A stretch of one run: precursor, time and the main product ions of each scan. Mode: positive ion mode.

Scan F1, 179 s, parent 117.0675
strong (>30%): 71.0686
medium (5-30%): 70.0653

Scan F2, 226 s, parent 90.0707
strong (>30%): 72.0809
medium (5-30%): 65.9393 74.1060 77.0720 77.0780 77.0856

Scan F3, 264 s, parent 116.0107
strong (>30%): 70.0652
medium (5-30%): 98.9843
weak (<5%): 75.9377

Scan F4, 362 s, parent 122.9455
strong (>30%): 78.9557
weak (<5%): 50.9451 65.9940 67.0682 77.0360 77.0382 78.0676 100.0572

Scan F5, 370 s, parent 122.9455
strong (>30%): 78.9558
medium (5-30%): 62.9819
weak (<5%): 52.9819 74.0985 80.0495 83.9537 94.9573 96.0443 100.9349

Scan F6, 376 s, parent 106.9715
strong (>30%): 62.9820
medium (5-30%): 71.0686 89.0791
weak (<5%): 69.9385 87.9734

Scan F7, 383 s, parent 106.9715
strong (>30%): 62.9819
medium (5-30%): 71.0686 89.0727 89.0791
weak (<5%): 55.0804 61.9227 68.9146 84.1080 87.8713 88.0062 92.9305

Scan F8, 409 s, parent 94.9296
strong (>30%): 94.9297
weak (<5%): 56.0235 57.0081 67.0357 67.9298 68.0496

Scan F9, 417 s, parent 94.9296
strong (>30%): 94.9297
weak (<5%): 52.0745 68.0496 73.0149 78.0338 78.8903

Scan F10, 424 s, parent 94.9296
strong (>30%): 94.9297
medium (5-30%): 68.0496
weak (<5%): 59.0886 62.9236 78.0337 84.1090

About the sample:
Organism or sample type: Komagataella phaffii
Acquired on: Q Exactive HF
Run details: method: ZIC-pHILIC positive DDA low mass range, NCE 30
Project: Komagataella phaffii metabolites Zic-pHILIC
